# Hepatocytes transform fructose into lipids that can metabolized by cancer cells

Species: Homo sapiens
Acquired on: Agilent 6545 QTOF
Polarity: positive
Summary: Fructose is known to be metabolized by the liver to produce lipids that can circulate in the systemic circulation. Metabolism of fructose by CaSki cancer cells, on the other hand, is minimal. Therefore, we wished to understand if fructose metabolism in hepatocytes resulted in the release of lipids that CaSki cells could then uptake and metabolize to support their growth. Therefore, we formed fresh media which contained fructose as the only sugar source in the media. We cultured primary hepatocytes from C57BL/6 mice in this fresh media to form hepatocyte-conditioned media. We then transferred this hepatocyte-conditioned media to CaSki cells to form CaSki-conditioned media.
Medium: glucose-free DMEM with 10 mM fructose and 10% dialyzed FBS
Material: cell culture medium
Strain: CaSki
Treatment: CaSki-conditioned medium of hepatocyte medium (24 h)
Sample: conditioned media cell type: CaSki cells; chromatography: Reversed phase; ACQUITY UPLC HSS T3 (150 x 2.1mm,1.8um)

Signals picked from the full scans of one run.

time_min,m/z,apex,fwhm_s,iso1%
1.34,152.1,1.2e3,6,-
1.34,188.1,1.2e3,8,-
1.34,151.1,1.2e3,5,-
1.34,196.1,1.1e3,6,-
1.34,208.1,9.7e2,4,-
1.34,179.1,9.4e2,3,-
1.34,302.2,8.7e2,4,-
1.34,171.1,7.8e2,3,-
1.35,203.1,2.2e4,2,2
1.35,194.1,2.7e3,4,-
1.35,349.2,2.6e3,1,-
1.35,154.1,2.1e3,2,-
1.35,167.1,1.5e3,6,-
1.35,204.1,1.5e3,3,25
1.35,174.1,8.3e2,4,-
1.35,242.1,7.9e2,2,-
1.35,181.1,7.6e2,7,-
1.36,166.1,8.7e3,5,15
1.36,192.2,5.0e3,4,13
1.36,180.1,2.4e3,3,17
1.36,191.1,2.4e3,3,-
1.36,433.3,1.0e3,3,-
1.36,197.2,8.7e2,6,-
1.36,353.1,7.7e2,5,-
1.36,199.1,7.4e2,4,-
1.36,169.1,1.7e3,4,-
1.36,608.4,1.6e3,7,-
1.36,275.1,1.5e3,4,-
1.36,319.1,1.1e3,5,-
1.36,363.1,9.7e2,5,-
1.36,155.1,9.2e2,6,-
1.36,565.4,9.2e2,8,-
1.37,203.1,8.5e3,1,-
1.37,153.1,2.4e3,5,-
1.37,231.1,2.2e3,6,-
1.37,154.1,2.1e3,4,-
1.37,150.1,1.2e3,7,-
1.37,217.1,1.1e3,2,-
1.37,183.1,1.1e3,6,-
1.37,652.4,1.0e3,6,38
